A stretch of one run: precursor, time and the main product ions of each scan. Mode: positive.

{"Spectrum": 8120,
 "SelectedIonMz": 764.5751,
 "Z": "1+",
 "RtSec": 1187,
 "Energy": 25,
 "mz_values": [102.128],
 "intensity_values": [100]}

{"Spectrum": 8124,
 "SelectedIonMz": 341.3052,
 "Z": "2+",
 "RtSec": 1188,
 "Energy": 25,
 "mz_values": [82.882, 97.482, 106.718, 115.913, 299.257, 329.985, 338.126, 341.306, 476.992, 670.438],
 "intensity_values": [57, 100, 45, 50, 60, 47, 48, 79, 48, 49]}

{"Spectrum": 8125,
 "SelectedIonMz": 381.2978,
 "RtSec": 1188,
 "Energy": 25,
 "mz_values": [102.554, 110.410, 112.475, 119.434, 119.518, 126.199, 149.421, 201.637, 381.298],
 "intensity_values": [18, 17, 16, 17, 18, 15, 20, 20, 100]}

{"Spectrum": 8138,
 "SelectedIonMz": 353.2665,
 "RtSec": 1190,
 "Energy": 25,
 "mz_values": [97.479, 103.132, 163.277, 263.643, 353.265],
 "intensity_values": [48, 64, 28, 31, 100]}

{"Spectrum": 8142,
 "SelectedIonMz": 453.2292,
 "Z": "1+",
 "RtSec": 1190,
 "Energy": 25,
 "mz_values": [102.128, 133.086, 353.409],
 "intensity_values": [100, 2, 2]}

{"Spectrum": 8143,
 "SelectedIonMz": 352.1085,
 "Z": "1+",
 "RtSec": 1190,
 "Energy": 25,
 "mz_values": [102.128, 170.903, 214.101],
 "intensity_values": [100, 2, 2]}

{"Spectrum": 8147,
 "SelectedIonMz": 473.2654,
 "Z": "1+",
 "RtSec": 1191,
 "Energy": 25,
 "mz_values": [97.482, 109.255, 117.166, 200.274, 298.711, 361.195, 404.723],
 "intensity_values": [100, 30, 30, 29, 36, 40, 35]}

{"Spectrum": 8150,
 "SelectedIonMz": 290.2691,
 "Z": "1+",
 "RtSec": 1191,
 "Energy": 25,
 "mz_values": [92.601, 97.485, 242.248, 290.268],
 "intensity_values": [4, 6, 13, 100]}

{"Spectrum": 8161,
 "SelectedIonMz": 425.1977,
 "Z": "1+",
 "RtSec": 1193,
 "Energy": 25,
 "mz_values": [88.113, 93.081, 155.012, 166.969, 357.084, 394.858],
 "intensity_values": [100, 16, 17, 17, 17, 16]}

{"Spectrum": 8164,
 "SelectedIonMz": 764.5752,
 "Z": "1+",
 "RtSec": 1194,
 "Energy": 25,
 "mz_values": [102.128],
 "intensity_values": [100]}

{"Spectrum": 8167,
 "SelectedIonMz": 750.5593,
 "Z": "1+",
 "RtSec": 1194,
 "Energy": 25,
 "mz_values": [88.113, 97.485, 134.794, 228.606, 674.823],
 "intensity_values": [100, 3, 3, 2, 3]}

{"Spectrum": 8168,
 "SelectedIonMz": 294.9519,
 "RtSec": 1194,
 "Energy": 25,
 "mz_values": [90.478, 90.977, 97.482, 156.382, 294.952],
 "intensity_values": [21, 24, 63, 22, 100]}

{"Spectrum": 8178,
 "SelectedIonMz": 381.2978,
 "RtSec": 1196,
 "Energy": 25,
 "mz_values": [97.483, 118.274, 170.837, 311.316, 381.298],
 "intensity_values": [23, 14, 12, 11, 100]}

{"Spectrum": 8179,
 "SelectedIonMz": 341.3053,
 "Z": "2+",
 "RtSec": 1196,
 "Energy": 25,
 "mz_values": [85.102, 95.086, 97.101, 97.484, 214.021, 225.132, 265.116, 299.258, 341.305, 540.252],
 "intensity_values": [67, 92, 52, 39, 40, 40, 46, 85, 100, 45]}

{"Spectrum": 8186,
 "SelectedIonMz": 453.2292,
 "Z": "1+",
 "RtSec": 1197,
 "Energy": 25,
 "mz_values": [80.948, 102.128, 303.829],
 "intensity_values": [2, 100, 2]}

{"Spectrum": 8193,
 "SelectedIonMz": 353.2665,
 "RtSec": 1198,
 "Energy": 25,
 "mz_values": [80.949, 90.977, 95.983, 103.132, 164.143, 235.890, 285.929, 353.266],
 "intensity_values": [40, 43, 23, 100, 25, 24, 20, 97]}

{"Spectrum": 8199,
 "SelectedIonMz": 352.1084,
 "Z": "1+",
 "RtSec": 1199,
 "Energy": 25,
 "mz_values": [102.128, 278.046],
 "intensity_values": [100, 2]}

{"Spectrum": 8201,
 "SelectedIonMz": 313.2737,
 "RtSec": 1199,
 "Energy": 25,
 "mz_values": [80.949, 81.070, 83.086, 95.086, 97.102, 109.102, 217.195, 271.226, 309.211, 313.273],
 "intensity_values": [29, 29, 30, 23, 28, 23, 25, 61, 19, 100]}

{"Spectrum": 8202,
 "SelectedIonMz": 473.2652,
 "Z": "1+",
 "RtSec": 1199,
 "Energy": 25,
 "mz_values": [93.067, 176.227, 215.070, 454.215],
 "intensity_values": [84, 83, 95, 100]}

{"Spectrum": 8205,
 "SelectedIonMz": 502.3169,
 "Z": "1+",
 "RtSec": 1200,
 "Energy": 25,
 "mz_values": [84.192, 88.113, 96.537, 97.484, 138.783, 318.488],
 "intensity_values": [11, 100, 11, 15, 12, 14]}

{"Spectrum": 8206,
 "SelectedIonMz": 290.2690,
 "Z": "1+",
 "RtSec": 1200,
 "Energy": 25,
 "mz_values": [87.974, 122.081, 212.182, 242.248, 290.267],
 "intensity_values": [4, 6, 5, 18, 100]}

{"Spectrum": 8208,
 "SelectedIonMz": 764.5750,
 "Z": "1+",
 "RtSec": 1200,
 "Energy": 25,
 "mz_values": [102.128],
 "intensity_values": [100]}

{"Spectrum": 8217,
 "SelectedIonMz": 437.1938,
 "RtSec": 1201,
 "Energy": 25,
 "mz_values": [78.232, 80.824, 100.780, 107.672, 135.012, 141.863, 437.192],
 "intensity_values": [6, 6, 6, 5, 6, 6, 100]}

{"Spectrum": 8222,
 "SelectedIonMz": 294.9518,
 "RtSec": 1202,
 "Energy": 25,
 "mz_values": [217.267, 277.215, 294.952],
 "intensity_values": [17, 41, 100]}

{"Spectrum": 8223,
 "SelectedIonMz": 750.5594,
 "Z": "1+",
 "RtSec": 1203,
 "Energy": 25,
 "mz_values": [87.025, 88.113, 100.019, 415.915],
 "intensity_values": [2, 100, 3, 3]}

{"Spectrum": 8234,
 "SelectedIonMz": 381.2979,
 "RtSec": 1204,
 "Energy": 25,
 "mz_values": [140.060, 232.154, 256.216, 381.298],
 "intensity_values": [19, 19, 20, 100]}

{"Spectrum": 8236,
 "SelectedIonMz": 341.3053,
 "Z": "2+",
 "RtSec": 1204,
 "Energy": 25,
 "mz_values": [80.949, 83.086, 95.086, 97.483, 119.744, 289.090, 299.257, 334.967, 341.307, 407.717],
 "intensity_values": [48, 52, 54, 55, 44, 45, 70, 45, 100, 45]}

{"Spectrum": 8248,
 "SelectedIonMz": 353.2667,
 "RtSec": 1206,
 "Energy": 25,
 "mz_values": [103.131, 225.828, 340.120, 353.264],
 "intensity_values": [42, 27, 29, 100]}

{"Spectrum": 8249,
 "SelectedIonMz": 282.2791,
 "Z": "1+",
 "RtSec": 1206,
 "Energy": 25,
 "mz_values": [80.949, 95.086, 111.118, 128.107, 232.204, 247.241, 265.253, 282.278],
 "intensity_values": [45, 21, 13, 15, 13, 13, 39, 100]}

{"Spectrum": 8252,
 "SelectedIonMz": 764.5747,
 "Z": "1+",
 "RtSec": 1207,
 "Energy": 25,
 "mz_values": [102.128],
 "intensity_values": [100]}

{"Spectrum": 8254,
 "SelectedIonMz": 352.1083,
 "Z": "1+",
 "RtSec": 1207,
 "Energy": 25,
 "mz_values": [102.128, 165.949, 171.192, 202.783],
 "intensity_values": [100, 3, 3, 3]}

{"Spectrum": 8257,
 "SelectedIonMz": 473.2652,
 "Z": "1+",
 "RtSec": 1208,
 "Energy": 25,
 "mz_values": [91.500, 205.893, 337.612],
 "intensity_values": [83, 84, 100]}

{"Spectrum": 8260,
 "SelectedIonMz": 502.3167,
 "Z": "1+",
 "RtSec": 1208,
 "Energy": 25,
 "mz_values": [80.948, 88.113, 115.964, 252.002, 461.150],
 "intensity_values": [17, 100, 13, 14, 17]}

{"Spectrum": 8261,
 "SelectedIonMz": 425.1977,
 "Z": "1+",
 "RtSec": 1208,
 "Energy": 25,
 "mz_values": [88.113, 102.128, 198.908, 209.191],
 "intensity_values": [100, 26, 14, 15]}

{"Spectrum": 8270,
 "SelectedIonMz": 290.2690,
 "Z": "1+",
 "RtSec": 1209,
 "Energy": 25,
 "mz_values": [242.248, 290.267],
 "intensity_values": [13, 100]}

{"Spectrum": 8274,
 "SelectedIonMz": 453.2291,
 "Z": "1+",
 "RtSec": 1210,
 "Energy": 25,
 "mz_values": [102.128],
 "intensity_values": [100]}

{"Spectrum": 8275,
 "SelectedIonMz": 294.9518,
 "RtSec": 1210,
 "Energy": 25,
 "mz_values": [88.908, 95.086, 133.101, 225.956, 232.732, 257.834, 277.217, 294.952],
 "intensity_values": [7, 8, 7, 8, 7, 8, 9, 100]}

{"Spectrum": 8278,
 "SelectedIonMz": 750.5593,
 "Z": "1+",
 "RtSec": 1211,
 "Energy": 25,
 "mz_values": [88.113, 141.912, 154.020, 324.864, 423.750, 736.620],
 "intensity_values": [100, 3, 3, 3, 3, 3]}

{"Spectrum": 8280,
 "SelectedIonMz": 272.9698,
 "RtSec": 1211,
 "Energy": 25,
 "mz_values": [85.337, 85.835, 85.910, 97.478, 97.484, 151.745, 195.652, 272.969],
 "intensity_values": [28, 28, 30, 35, 100, 25, 28, 35]}

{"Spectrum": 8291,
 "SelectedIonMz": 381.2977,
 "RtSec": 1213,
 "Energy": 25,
 "mz_values": [80.252, 95.199, 97.481, 97.486, 169.680, 280.898, 350.197, 381.299],
 "intensity_values": [14, 14, 19, 18, 17, 16, 18, 100]}

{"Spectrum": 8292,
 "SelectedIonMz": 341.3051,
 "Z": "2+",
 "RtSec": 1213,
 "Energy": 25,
 "mz_values": [76.627, 82.050, 95.086, 97.480, 120.865, 148.982, 157.555, 275.538, 299.256, 341.305],
 "intensity_values": [40, 48, 70, 70, 48, 48, 49, 46, 59, 100]}

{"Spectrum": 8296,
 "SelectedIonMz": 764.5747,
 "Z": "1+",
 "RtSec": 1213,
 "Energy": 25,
 "mz_values": [102.128],
 "intensity_values": [100]}

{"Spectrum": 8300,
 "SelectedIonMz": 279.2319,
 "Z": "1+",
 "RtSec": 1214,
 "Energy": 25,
 "mz_values": [79.055, 80.948, 81.071, 95.086, 109.102, 121.102, 123.117, 149.023, 261.221, 279.231],
 "intensity_values": [21, 18, 34, 29, 21, 32, 18, 34, 29, 100]}

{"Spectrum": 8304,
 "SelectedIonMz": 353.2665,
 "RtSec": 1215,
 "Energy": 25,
 "mz_values": [80.948, 87.027, 90.977, 102.128, 103.132, 271.858, 353.266],
 "intensity_values": [25, 18, 19, 47, 100, 20, 82]}

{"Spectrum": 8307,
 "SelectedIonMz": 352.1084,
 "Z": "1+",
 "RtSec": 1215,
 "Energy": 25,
 "mz_values": [102.128],
 "intensity_values": [100]}

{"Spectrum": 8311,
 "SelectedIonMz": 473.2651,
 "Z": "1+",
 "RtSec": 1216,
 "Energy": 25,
 "mz_values": [176.826, 228.913, 325.143, 395.671, 468.270],
 "intensity_values": [91, 100, 87, 82, 95]}

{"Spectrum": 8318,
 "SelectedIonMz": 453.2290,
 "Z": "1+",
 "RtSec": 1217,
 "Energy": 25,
 "mz_values": [102.128],
 "intensity_values": [100]}

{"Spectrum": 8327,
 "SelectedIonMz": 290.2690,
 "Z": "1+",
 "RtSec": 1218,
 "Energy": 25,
 "mz_values": [122.082, 242.248, 290.268],
 "intensity_values": [6, 15, 100]}

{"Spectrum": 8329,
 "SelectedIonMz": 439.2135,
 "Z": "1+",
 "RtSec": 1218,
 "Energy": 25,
 "mz_values": [88.113, 102.128],
 "intensity_values": [39, 100]}

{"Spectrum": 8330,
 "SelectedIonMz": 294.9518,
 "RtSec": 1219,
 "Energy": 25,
 "mz_values": [129.827, 151.144, 277.217, 294.952],
 "intensity_values": [4, 5, 7, 100]}

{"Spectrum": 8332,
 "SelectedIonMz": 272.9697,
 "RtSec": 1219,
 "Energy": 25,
 "mz_values": [97.480, 100.711, 107.086, 131.233, 149.522, 264.469, 272.969],
 "intensity_values": [57, 38, 43, 38, 36, 38, 100]}

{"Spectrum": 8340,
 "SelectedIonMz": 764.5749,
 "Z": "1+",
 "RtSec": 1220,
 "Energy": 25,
 "mz_values": [102.128],
 "intensity_values": [100]}

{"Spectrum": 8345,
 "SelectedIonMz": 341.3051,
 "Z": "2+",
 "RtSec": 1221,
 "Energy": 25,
 "mz_values": [85.102, 95.086, 97.484, 109.101, 115.138, 141.091, 182.252, 227.489, 299.257, 341.304],
 "intensity_values": [43, 77, 100, 43, 44, 49, 43, 45, 92, 78]}

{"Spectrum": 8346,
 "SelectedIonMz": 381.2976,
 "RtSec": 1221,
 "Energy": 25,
 "mz_values": [89.095, 100.857, 234.166, 242.075, 293.943, 381.298],
 "intensity_values": [23, 21, 25, 29, 26, 100]}

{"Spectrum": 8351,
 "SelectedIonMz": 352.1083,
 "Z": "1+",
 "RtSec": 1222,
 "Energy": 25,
 "mz_values": [102.128],
 "intensity_values": [100]}

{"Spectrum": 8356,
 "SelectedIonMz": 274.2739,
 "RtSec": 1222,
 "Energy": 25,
 "mz_values": [219.879, 274.274],
 "intensity_values": [2, 100]}

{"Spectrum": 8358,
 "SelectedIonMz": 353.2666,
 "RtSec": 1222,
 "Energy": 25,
 "mz_values": [102.128, 103.131, 217.083, 353.268],
 "intensity_values": [43, 100, 13, 22]}

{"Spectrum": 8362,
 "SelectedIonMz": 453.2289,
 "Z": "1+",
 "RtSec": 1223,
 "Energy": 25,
 "mz_values": [102.128],
 "intensity_values": [100]}

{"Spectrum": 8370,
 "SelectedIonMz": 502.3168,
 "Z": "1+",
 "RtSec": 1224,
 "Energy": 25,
 "mz_values": [81.918, 88.113, 133.077],
 "intensity_values": [16, 100, 16]}

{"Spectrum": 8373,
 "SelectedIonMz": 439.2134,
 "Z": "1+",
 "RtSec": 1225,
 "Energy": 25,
 "mz_values": [88.113, 102.128],
 "intensity_values": [39, 100]}

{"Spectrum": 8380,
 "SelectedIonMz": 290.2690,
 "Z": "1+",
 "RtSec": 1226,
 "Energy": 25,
 "mz_values": [81.978, 196.881, 242.248, 290.267],
 "intensity_values": [4, 4, 21, 100]}

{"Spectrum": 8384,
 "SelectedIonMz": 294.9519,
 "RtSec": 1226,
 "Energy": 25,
 "mz_values": [90.125, 90.977, 270.713, 277.216, 294.952],
 "intensity_values": [7, 8, 5, 9, 100]}

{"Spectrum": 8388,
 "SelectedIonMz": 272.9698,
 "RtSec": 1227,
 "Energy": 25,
 "mz_values": [100.944, 167.969, 185.983, 272.971],
 "intensity_values": [49, 55, 53, 100]}

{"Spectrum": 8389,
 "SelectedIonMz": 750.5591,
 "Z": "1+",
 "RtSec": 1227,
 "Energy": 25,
 "mz_values": [88.113, 97.026, 216.922, 226.952, 522.535, 653.372],
 "intensity_values": [100, 2, 8, 4, 3, 3]}

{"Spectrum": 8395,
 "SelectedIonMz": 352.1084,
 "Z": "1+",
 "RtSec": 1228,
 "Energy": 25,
 "mz_values": [102.128],
 "intensity_values": [100]}

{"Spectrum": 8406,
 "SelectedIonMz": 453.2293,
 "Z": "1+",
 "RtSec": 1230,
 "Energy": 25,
 "mz_values": [97.483, 102.128],
 "intensity_values": [3, 100]}

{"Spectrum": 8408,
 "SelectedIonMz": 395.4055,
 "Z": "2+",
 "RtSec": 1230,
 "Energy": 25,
 "mz_values": [123.092, 337.850, 338.351, 351.866, 358.364, 386.892, 387.394, 395.406, 522.598, 732.746],
 "intensity_values": [3, 11, 2, 2, 2, 100, 30, 98, 4, 5]}

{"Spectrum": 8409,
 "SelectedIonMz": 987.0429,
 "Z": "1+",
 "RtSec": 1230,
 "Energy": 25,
 "mz_values": [141.103, 184.145, 322.347, 327.373, 422.410, 565.640, 660.677, 705.735, 912.962, 987.042],
 "intensity_values": [12, 8, 8, 41, 9, 30, 74, 49, 10, 100]}

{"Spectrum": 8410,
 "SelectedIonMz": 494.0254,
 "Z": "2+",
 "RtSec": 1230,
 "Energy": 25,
 "mz_values": [141.102, 282.316, 327.373, 353.371, 472.504, 473.005, 494.025, 565.639, 660.676, 705.735],
 "intensity_values": [18, 100, 30, 22, 90, 32, 14, 17, 25, 56]}

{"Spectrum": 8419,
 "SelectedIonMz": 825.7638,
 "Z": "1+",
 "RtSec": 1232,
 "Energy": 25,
 "mz_values": [90.977, 140.144, 195.839, 202.260, 206.072, 263.093, 346.842, 612.870, 825.766],
 "intensity_values": [1, 2, 1, 1, 5, 1, 1, 1, 100]}

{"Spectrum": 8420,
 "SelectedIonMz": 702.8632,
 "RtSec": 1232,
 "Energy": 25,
 "mz_values": [89.060, 90.977, 140.144, 158.964, 226.952, 226.974, 294.938, 362.926, 430.916],
 "intensity_values": [2, 6, 3, 15, 100, 4, 5, 19, 3]}

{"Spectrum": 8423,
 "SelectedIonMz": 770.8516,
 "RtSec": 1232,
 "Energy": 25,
 "mz_values": [90.977, 127.123, 158.964, 226.952, 226.974, 294.939, 362.926, 430.914, 467.470],
 "intensity_values": [6, 2, 14, 100, 4, 7, 21, 9, 3]}

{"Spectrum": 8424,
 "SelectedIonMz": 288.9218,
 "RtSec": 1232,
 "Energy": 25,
 "mz_values": [90.977, 97.480, 121.573, 121.670, 127.265, 220.935],
 "intensity_values": [100, 7, 4, 6, 4, 44]}

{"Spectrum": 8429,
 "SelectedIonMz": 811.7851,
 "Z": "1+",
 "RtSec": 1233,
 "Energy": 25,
 "mz_values": [90.192, 90.199, 202.951, 206.071, 811.786],
 "intensity_values": [2, 6, 2, 2, 100]}

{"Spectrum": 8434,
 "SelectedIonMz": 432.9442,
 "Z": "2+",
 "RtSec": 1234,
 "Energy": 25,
 "mz_values": [97.479, 97.486, 230.465, 337.850, 395.398, 423.928, 424.430, 432.944, 468.792, 733.737],
 "intensity_values": [17, 20, 9, 10, 9, 14, 16, 100, 8, 8]}

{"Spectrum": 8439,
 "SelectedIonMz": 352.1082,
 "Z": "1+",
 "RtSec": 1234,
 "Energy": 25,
 "mz_values": [102.128],
 "intensity_values": [100]}

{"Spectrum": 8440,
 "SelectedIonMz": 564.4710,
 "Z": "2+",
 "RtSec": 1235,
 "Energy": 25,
 "mz_values": [97.478, 97.485, 100.324, 160.043, 212.276, 829.959, 903.785],
 "intensity_values": [55, 100, 27, 80, 27, 27, 31]}

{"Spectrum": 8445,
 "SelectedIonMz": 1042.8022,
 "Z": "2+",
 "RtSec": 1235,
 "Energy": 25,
 "mz_values": [90.978, 97.484, 158.964, 226.951, 294.939, 362.927, 430.913, 498.901, 566.890, 634.878],
 "intensity_values": [12, 8, 12, 90, 14, 72, 100, 30, 20, 12]}

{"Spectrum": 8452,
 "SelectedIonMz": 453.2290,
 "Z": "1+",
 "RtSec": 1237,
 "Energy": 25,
 "mz_values": [102.128],
 "intensity_values": [100]}

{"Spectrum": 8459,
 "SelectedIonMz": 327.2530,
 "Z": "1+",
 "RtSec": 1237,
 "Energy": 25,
 "mz_values": [81.071, 85.065, 89.060, 95.086, 109.102, 127.112, 203.243, 327.252],
 "intensity_values": [30, 31, 32, 37, 36, 100, 30, 96]}

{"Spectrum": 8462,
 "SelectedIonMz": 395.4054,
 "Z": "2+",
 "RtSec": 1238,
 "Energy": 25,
 "mz_values": [97.484, 123.092, 219.101, 337.850, 358.363, 386.892, 387.395, 395.406, 615.443, 732.743],
 "intensity_values": [6, 3, 2, 15, 5, 89, 26, 100, 3, 3]}

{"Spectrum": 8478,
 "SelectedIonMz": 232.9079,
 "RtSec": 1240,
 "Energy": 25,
 "mz_values": [151.111, 164.921],
 "intensity_values": [2, 100]}

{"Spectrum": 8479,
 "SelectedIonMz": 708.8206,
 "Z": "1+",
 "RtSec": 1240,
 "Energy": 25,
 "mz_values": [164.920, 232.909, 288.046, 300.895, 354.008, 368.882, 436.811, 436.868],
 "intensity_values": [9, 32, 6, 100, 6, 65, 9, 44]}

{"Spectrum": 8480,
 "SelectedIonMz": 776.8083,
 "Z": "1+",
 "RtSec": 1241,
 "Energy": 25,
 "mz_values": [140.923, 226.950, 232.908, 247.108, 300.895, 368.883, 436.814, 436.870, 504.855],
 "intensity_values": [7, 8, 19, 8, 100, 62, 12, 70, 22]}

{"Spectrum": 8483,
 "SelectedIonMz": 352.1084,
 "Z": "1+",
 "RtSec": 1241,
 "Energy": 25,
 "mz_values": [102.128, 164.921],
 "intensity_values": [100, 3]}

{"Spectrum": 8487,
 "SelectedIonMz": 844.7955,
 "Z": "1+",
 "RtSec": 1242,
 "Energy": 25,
 "mz_values": [90.977, 116.962, 232.910, 300.895, 368.883, 436.870, 504.793, 504.859, 559.781, 570.306],
 "intensity_values": [16, 14, 19, 100, 96, 89, 18, 42, 14, 14]}

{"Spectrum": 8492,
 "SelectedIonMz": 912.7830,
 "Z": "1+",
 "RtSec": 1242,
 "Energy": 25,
 "mz_values": [90.977, 120.146, 158.964, 300.893, 368.883, 436.869, 504.857, 571.768, 572.844, 580.267],
 "intensity_values": [19, 14, 20, 75, 100, 80, 66, 22, 33, 57]}

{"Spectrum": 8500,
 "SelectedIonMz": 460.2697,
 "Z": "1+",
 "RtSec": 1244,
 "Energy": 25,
 "mz_values": [79.056, 97.479, 97.486, 100.265, 108.715, 119.086, 125.247, 135.081],
 "intensity_values": [15, 60, 31, 14, 19, 100, 19, 25]}

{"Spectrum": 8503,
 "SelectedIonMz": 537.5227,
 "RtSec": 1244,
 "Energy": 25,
 "mz_values": [273.343, 313.359, 326.114, 463.433, 537.521],
 "intensity_values": [18, 40, 18, 19, 100]}

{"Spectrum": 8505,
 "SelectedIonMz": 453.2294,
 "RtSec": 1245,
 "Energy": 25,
 "mz_values": [102.128, 232.909, 248.883, 316.870, 339.877, 340.770],
 "intensity_values": [100, 2, 2, 3, 2, 2]}

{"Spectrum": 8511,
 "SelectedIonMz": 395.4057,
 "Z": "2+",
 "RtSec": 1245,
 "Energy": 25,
 "mz_values": [79.863, 94.398, 97.485, 159.468, 272.426, 299.552, 386.892, 387.396, 390.857, 395.406],
 "intensity_values": [9, 8, 11, 10, 9, 9, 87, 43, 9, 100]}

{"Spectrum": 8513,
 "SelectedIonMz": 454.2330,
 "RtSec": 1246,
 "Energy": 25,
 "mz_values": [95.948, 102.128, 103.132, 130.911, 256.779, 389.695, 389.870, 392.009],
 "intensity_values": [18, 100, 60, 16, 19, 17, 19, 21]}

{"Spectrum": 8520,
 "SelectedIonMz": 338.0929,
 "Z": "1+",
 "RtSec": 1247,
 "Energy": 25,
 "mz_values": [88.113, 91.119, 162.071, 164.984, 171.181, 184.097, 307.834],
 "intensity_values": [100, 17, 17, 16, 17, 19, 17]}

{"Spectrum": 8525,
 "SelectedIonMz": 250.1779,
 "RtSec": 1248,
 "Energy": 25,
 "mz_values": [164.920, 241.986, 250.178],
 "intensity_values": [20, 12, 100]}

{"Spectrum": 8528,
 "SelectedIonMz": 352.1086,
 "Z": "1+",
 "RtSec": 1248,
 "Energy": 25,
 "mz_values": [100.103, 102.128, 239.810, 244.133],
 "intensity_values": [6, 100, 6, 5]}

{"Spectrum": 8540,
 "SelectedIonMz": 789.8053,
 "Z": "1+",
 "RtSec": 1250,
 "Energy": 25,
 "mz_values": [123.092, 207.161, 208.145, 225.171, 278.753, 348.058, 507.539, 551.756, 715.714, 789.803],
 "intensity_values": [5, 12, 8, 9, 4, 4, 4, 5, 12, 100]}

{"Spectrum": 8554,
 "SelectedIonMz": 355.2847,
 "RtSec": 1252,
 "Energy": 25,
 "mz_values": [99.602, 106.760, 123.475, 203.589, 217.107, 234.490, 279.600, 298.465, 355.284],
 "intensity_values": [62, 55, 58, 53, 50, 52, 65, 56, 100]}

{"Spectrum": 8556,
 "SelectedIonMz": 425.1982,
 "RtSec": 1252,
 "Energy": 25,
 "mz_values": [88.113, 90.977, 92.906, 102.128, 134.041, 220.935, 288.921],
 "intensity_values": [64, 72, 30, 48, 34, 100, 57]}

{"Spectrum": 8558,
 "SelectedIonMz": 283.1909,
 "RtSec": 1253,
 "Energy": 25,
 "mz_values": [81.070, 89.060, 95.087, 133.087, 194.006, 247.169, 265.218],
 "intensity_values": [57, 100, 39, 47, 34, 41, 64]}

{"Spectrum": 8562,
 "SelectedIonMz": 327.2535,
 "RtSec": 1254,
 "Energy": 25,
 "mz_values": [89.060, 95.086, 109.102, 127.112, 133.086, 135.092, 190.975, 327.251],
 "intensity_values": [100, 63, 41, 55, 52, 40, 39, 67]}

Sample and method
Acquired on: Thermo Q Exactive Orbitrap
Run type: pooled QC
Method: positive ion mode
Sample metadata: material: Renal cancer cells (RCC4); chromatography: Reversed phase; ACQUITY UPLC CSH C18 (150 x 2.1mm,1.7um); sample source: Renal cancer cells (RCC4) Factor Value[Ion
Title: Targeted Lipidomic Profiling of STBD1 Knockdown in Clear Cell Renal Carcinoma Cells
